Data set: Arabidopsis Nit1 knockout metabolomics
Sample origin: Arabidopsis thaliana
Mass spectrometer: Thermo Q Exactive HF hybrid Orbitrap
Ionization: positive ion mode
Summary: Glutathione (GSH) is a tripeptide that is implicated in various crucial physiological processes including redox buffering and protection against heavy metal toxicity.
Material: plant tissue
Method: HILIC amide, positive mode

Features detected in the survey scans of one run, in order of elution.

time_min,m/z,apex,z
1.09,118.0653,2.0e6,-
1.09,237.1092,1.3e6,-
1.09,193.0506,1.2e6,-
1.09,186.1491,8.9e5,-
1.10,135.1017,3.9e6,-
1.10,205.0974,3.4e6,1
1.10,169.1337,3.2e6,1
1.10,111.0918,2.1e6,-
1.10,124.1122,1.2e6,-
1.11,179.0350,6.6e6,1
1.11,71.9905,4.6e6,-
1.11,223.0936,3.2e6,-
1.11,118.0686,2.1e6,-
1.11,200.0177,1.9e6,-
1.11,215.9917,1.6e6,-
1.11,98.0602,1.5e6,-
1.11,130.0654,1.5e6,-
1.11,182.0272,1.3e6,-
1.11,115.0368,1.1e6,-
1.12,109.1013,1.7e6,1
1.12,164.0200,4.9e6,-
1.12,607.2923,2.2e6,1
1.12,155.1068,1.7e6,1
1.13,118.0323,5.7e6,-
1.13,191.1103,4.3e6,1
1.13,111.1170,1.6e6,-
1.14,180.0690,6.8e6,-
1.14,80.0496,4.1e6,1
1.14,144.0480,2.2e6,-
1.14,230.2119,2.0e6,1
1.14,258.0114,1.4e6,-
1.15,131.0527,4.6e6,1
1.15,103.0578,1.7e6,-
1.15,116.0708,3.4e6,1
1.15,158.1178,1.9e6,1
1.15,237.1700,9.2e5,-
1.15,95.0857,8.1e5,-
1.16,117.0912,5.7e6,1
1.16,215.1256,4.8e6,1
1.16,231.0997,3.9e6,1
1.16,184.1335,3.1e6,1
1.16,175.1331,1.9e6,-
1.16,117.1024,1.8e6,-
1.16,238.2016,1.5e6,-
1.16,260.0591,8.1e5,-
1.17,103.0755,3.5e6,-
1.17,89.0599,2.9e6,-
1.17,97.0762,1.0e6,-
1.18,244.1911,4.7e6,1
1.18,118.0653,2.0e6,-
1.18,527.4035,8.1e5,-
1.18,154.1228,1.6e6,-
1.18,124.0395,8.5e5,-
1.19,126.0915,6.0e6,-
1.19,102.1279,4.3e6,-
1.19,205.1372,2.1e6,-
1.19,195.1239,1.9e6,1
1.19,96.0809,1.9e6,-
1.19,161.0789,1.8e6,-
1.19,130.0864,1.7e6,-
1.19,198.0352,1.4e6,-
1.19,61.0399,1.1e6,-
1.19,115.0578,9.9e5,-
1.19,186.1127,9.0e5,-
1.19,182.0613,8.9e5,-
1.20,88.0758,5.8e6,-
1.20,179.0738,4.7e6,-
1.20,416.0659,3.6e6,-
1.20,144.9824,3.1e6,-
1.20,418.0816,2.9e6,-
1.20,123.1169,2.1e6,-
1.20,147.0475,1.5e6,-
1.20,146.9804,1.3e6,-
1.20,107.0856,1.1e6,-
1.20,169.1224,1.0e6,-
1.21,158.0965,4.5e6,1
1.22,184.0196,6.1e6,-
1.22,191.1215,5.5e6,-
1.22,117.0370,1.4e6,-
1.22,146.5495,1.4e6,-
1.22,65.0057,1.2e6,-
1.22,143.9516,1.0e6,-
1.22,145.1206,1.0e6,-
1.22,148.2219,9.3e5,-
1.23,147.0605,4.4e6,-
1.23,245.1320,2.4e6,-
1.23,63.9982,2.4e6,-
1.23,82.0652,1.9e6,-
1.23,145.5788,1.7e6,-
1.23,85.0108,1.6e6,-
1.23,81.0336,1.3e6,-
1.23,75.0264,1.2e6,-
1.23,103.0378,1.2e6,-
1.24,149.0743,4.1e6,-
1.24,63.0067,8.6e5,-
1.25,210.0622,1.3e6,-
1.26,101.0421,6.1e6,-
1.26,175.0868,4.9e6,1
1.26,130.0653,1.4e6,-
1.26,223.1543,1.3e6,-
1.26,152.1283,5.6e6,1
1.26,135.1017,4.7e6,1
1.26,157.0837,3.3e6,-
1.26,160.0758,2.8e6,1
1.26,117.0912,2.2e6,-
1.27,792.5627,2.4e6,1
1.27,102.0551,1.3e6,-
1.28,266.1730,2.0e6,-
1.28,282.1471,1.5e6,-
1.29,764.5316,6.1e6,1
1.29,103.0867,1.7e6,-
1.29,785.4610,1.3e6,1
1.29,585.4523,1.3e6,1
1.29,74.0965,1.1e6,-
1.29,769.4871,1.0e6,1
1.30,74.0602,1.1e6,-
1.31,88.0758,3.8e6,1
1.31,104.0708,1.6e6,-
1.31,172.0970,1.3e6,1
1.31,236.1140,9.2e5,-
1.32,230.1755,4.4e6,1
1.32,212.1649,3.4e6,1
1.32,102.0551,2.6e6,-
1.32,142.0865,1.2e6,1
1.32,143.1181,8.5e5,-
1.33,174.1492,3.5e6,1
1.34,374.0643,6.6e6,-
1.34,400.1245,4.8e6,1
1.34,144.9824,4.1e6,-
1.34,281.1026,9.9e5,-
1.35,216.1598,2.4e6,-
1.35,366.0770,1.5e6,-
1.35,264.0298,1.3e6,-
1.35,282.0291,1.2e6,-
1.35,381.1662,1.1e6,-
1.35,92.0370,1.1e6,-
1.35,250.0028,3.9e6,-
1.35,209.1387,2.7e6,-
1.35,198.1491,2.5e6,-
1.35,135.0476,2.4e6,-
1.35,207.0768,1.4e6,-
1.35,184.1334,1.3e6,-
1.35,202.1440,1.0e6,-
1.35,114.0552,8.9e5,-
1.36,142.1228,5.7e6,-
1.36,102.0551,4.4e6,1
1.36,209.0811,2.6e6,-
1.36,124.1123,2.6e6,-
1.36,224.0235,2.1e6,-
1.36,153.0912,2.0e6,-
1.36,165.1124,1.9e6,-
1.36,129.1024,1.8e6,-
1.36,152.1072,1.8e6,-
1.36,125.0963,1.7e6,-
1.36,130.0864,1.5e6,-
1.36,107.0857,1.4e6,-
1.36,176.0708,1.1e6,-
1.36,236.0235,1.1e6,-
1.36,258.1703,8.9e5,-
1.36,226.0842,8.5e5,-
1.36,241.1186,8.4e5,-
1.37,294.0290,6.7e6,-
1.37,130.0653,5.8e6,-
1.37,180.0691,4.5e6,-
1.37,219.0767,3.7e6,-
1.37,116.0707,3.0e6,-
1.37,335.1606,2.7e6,1
1.37,98.0602,2.5e6,-
1.37,132.1020,2.1e6,-
1.37,178.0357,2.0e6,-
1.37,118.0652,1.9e6,-
1.37,212.0234,1.6e6,-
1.37,550.6293,1.1e6,1
1.37,252.0184,9.9e5,-
1.37,182.1179,8.9e5,-
1.37,155.0816,8.4e5,-
1.37,156.1021,5.6e6,1
1.37,130.0500,4.3e6,1
1.37,321.1482,4.2e6,-
1.37,97.0398,3.7e6,-
1.37,174.1127,3.6e6,1
1.37,191.0851,2.9e6,-
1.37,266.0340,2.3e6,-
1.37,128.1071,1.5e6,-
1.37,195.9922,1.4e6,-
1.37,139.0755,1.3e6,-
1.37,333.1338,1.2e6,-
1.37,84.0445,1.1e6,-
1.37,112.0394,1.1e6,-
1.37,438.1764,1.1e6,-
1.37,111.0554,1.1e6,-
1.37,148.0250,1.0e6,-
1.38,102.1279,4.9e6,-
1.38,159.1129,2.7e6,-
1.38,130.1592,2.5e6,-
1.38,194.0671,1.7e6,-
1.38,60.0447,1.2e6,-
1.38,137.0599,1.1e6,1
1.38,575.5041,1.0e6,1
1.39,610.2135,3.6e6,1
1.39,571.4726,3.2e6,1
1.39,760.5128,2.8e6,1
1.39,573.4885,2.6e6,1
1.39,762.5277,2.3e6,1
1.39,229.0709,2.0e6,-
1.39,188.0919,2.0e6,-
1.39,162.0584,1.6e6,-
1.39,264.1081,1.5e6,-
1.39,192.0768,1.4e6,-
1.39,593.1869,9.1e5,1
1.39,768.5754,8.1e5,1
1.40,84.0445,5.9e6,1
1.40,256.1757,5.6e6,1
1.40,144.9823,4.6e6,-
1.40,212.1495,3.9e6,1
1.40,146.9805,2.2e6,-
1.40,579.5351,1.8e6,1
1.40,110.0601,1.2e6,-
1.40,214.1803,1.1e6,1
1.40,549.4883,1.1e6,1
1.40,232.1910,1.0e6,-
1.40,300.2020,5.4e6,1
1.40,207.0654,3.4e6,1
1.40,354.0680,3.0e6,1
1.40,374.1448,1.7e6,1
1.40,283.1753,1.3e6,-
1.40,102.0551,1.0e6,-
1.40,122.0966,8.7e5,-
1.40,631.1429,8.1e5,1
1.41,61.0399,1.1e6,-
1.42,344.2283,3.4e6,1
1.42,164.0741,2.6e6,1
1.42,143.0817,1.5e6,-
1.43,221.0923,4.8e6,1
1.43,279.1377,3.2e6,1
1.43,149.0745,2.3e6,1
1.43,388.2546,2.0e6,1
1.43,125.0711,2.0e6,1
1.43,111.0554,9.4e5,-
1.44,151.0966,6.3e6,1
1.44,72.0445,1.8e6,-
1.44,261.1271,8.6e5,1
1.44,242.2845,9.3e5,-
1.45,168.1233,6.0e6,1
1.45,130.1592,2.0e6,-
1.45,432.2809,1.5e6,1
1.45,189.0527,1.0e6,-
1.46,88.0758,4.0e6,-
1.46,146.0604,2.2e6,1
1.46,213.0639,2.0e6,1
1.46,118.0652,1.9e6,-
1.46,229.0377,1.9e6,1
1.46,128.0707,1.5e6,1
1.46,61.0399,1.2e6,-
1.47,312.3628,1.2e6,1
1.47,194.0307,1.9e6,1
1.47,92.0370,1.1e6,-
1.47,181.0973,1.0e6,1
1.49,118.0864,9.6e5,-
1.49,218.0073,8.5e5,-
1.50,88.0758,4.0e6,-
1.51,118.0864,2.7e6,1
1.51,252.0184,2.6e6,1
1.51,130.1592,1.7e6,-
1.53,102.0551,8.3e5,-
1.57,61.0399,1.2e6,-
1.58,166.0358,1.6e6,-
1.60,130.0501,1.9e6,-
1.60,118.0653,1.8e6,-
1.60,92.0370,1.2e6,-
1.60,410.1308,8.2e5,1
1.61,103.9556,8.2e5,-
1.62,116.0708,2.9e6,1
1.62,195.1231,1.6e6,1
1.63,121.9663,1.4e6,-
1.63,229.0377,1.3e6,1
1.63,146.0604,8.8e5,1
1.64,126.0551,1.0e6,1
1.65,121.9663,2.9e6,-
1.65,104.0708,2.4e6,1
1.65,105.9539,1.6e6,-
1.65,123.9646,1.4e6,-
1.65,123.0554,1.4e6,-
1.66,470.2028,1.4e6,1
1.66,137.0633,8.8e5,-
1.66,235.0968,8.2e5,1
1.66,122.0966,8.2e5,-
1.67,121.0398,1.5e6,1
1.67,151.0789,3.0e6,1
1.67,118.0653,1.9e6,-
1.69,88.0758,3.9e6,-
1.69,139.0504,2.7e6,1
1.69,123.0476,1.2e6,-
1.70,121.0398,1.5e6,-
1.70,322.0925,1.4e6,1
1.70,61.0399,1.3e6,-
1.70,96.0445,1.8e6,1
1.70,302.1239,8.1e5,1
1.73,214.2531,6.3e6,1
1.73,230.2482,8.8e5,1
1.74,88.0758,3.8e6,-
1.77,116.0708,1.8e6,-
1.77,122.0966,8.3e5,-
1.79,88.0758,3.9e6,-
1.79,87.0555,2.6e6,1
1.80,102.1279,4.1e6,-
1.80,633.2927,1.0e6,1
1.81,206.1213,2.6e6,1
1.86,387.2018,1.1e6,1
1.88,118.0654,1.6e6,-
1.88,61.0399,1.2e6,-
1.89,144.9823,4.8e6,-
1.90,146.0636,3.9e6,-
1.90,119.0527,1.0e6,1
1.91,102.0551,8.7e5,-
1.91,813.2584,8.1e5,1
1.92,303.1343,1.5e6,1
1.92,829.2325,8.4e5,1
1.95,144.9823,6.3e6,-
1.95,210.0975,3.7e6,1
1.95,535.1816,3.4e6,1
1.95,808.3030,2.8e6,1
1.95,118.0652,2.2e6,-
1.95,282.1550,1.3e6,1
1.95,168.0657,1.3e6,1
1.95,369.1185,1.1e6,1
1.95,470.2027,1.1e6,1
1.97,91.0544,1.3e6,-
1.99,144.9823,6.9e6,-
1.99,144.1749,4.0e6,1
2.00,118.0652,4.5e6,1
2.00,180.1021,1.9e6,1
2.00,201.1422,1.1e6,1
2.01,147.0442,3.6e6,1
2.01,91.0544,2.6e6,-
2.01,128.0707,1.1e6,1
2.02,102.1279,4.0e6,-
2.03,155.0704,2.4e6,-
2.05,118.0653,3.9e6,-
2.05,179.0739,2.4e6,1
2.05,161.0632,2.2e6,1
2.05,316.1394,2.2e6,-
2.05,123.0442,1.5e6,-
2.06,464.2131,6.6e6,1
2.06,137.0963,5.7e6,1
2.06,146.9805,5.4e6,-
2.06,109.0432,2.5e6,-
2.06,388.2335,2.3e6,1
2.06,137.0599,2.3e6,1
2.06,127.1231,2.3e6,1
2.06,105.0337,1.7e6,1
2.06,109.0456,1.6e6,-
2.06,225.0757,1.5e6,1
2.06,95.0493,1.4e6,-
2.06,419.1554,1.1e6,1
2.06,67.0544,1.1e6,-
2.06,420.2232,9.4e5,1
2.06,416.2649,8.2e5,1
2.07,409.1630,1.4e6,1
2.07,146.0602,3.0e6,1
2.09,207.0767,2.9e6,1
2.10,102.1279,5.0e6,-
2.10,188.1283,3.4e6,1
2.10,107.0857,1.7e6,-
2.10,183.0655,1.1e6,1
2.10,369.1913,6.2e6,1
2.10,86.0602,2.3e6,-
2.10,130.0500,2.2e6,-
2.10,146.0813,2.1e6,1
2.10,174.0552,1.7e6,-
2.10,402.1764,1.4e6,-
2.10,220.0819,1.2e6,-
2.10,205.1227,1.0e6,-
2.10,160.0759,8.7e5,-
2.10,335.1606,8.3e5,-
2.11,392.0747,4.0e6,1
2.11,376.1008,2.3e6,1
2.11,354.1187,1.1e6,1
2.11,110.9934,8.5e5,-
2.12,88.0758,3.8e6,-
2.13,90.0551,1.0e6,-
2.14,189.1276,6.5e6,1
2.14,302.1602,5.8e6,1
2.14,183.1382,5.3e6,1
2.14,149.0963,3.3e6,1
2.14,123.0806,2.8e6,-
2.14,167.1068,2.4e6,1
2.14,85.0285,1.3e6,-
2.14,127.0391,1.2e6,-
2.14,151.0755,1.2e6,-
2.14,81.0700,9.6e5,-
2.14,109.0649,9.1e5,-
2.14,137.1327,8.5e5,-
2.14,163.0603,8.2e5,-
2.15,425.1577,5.0e6,1
2.15,409.1838,2.8e6,1
2.15,432.2597,2.1e6,1
2.15,145.0497,1.7e6,-
2.16,285.0972,5.5e6,1
2.16,107.0857,4.5e6,1
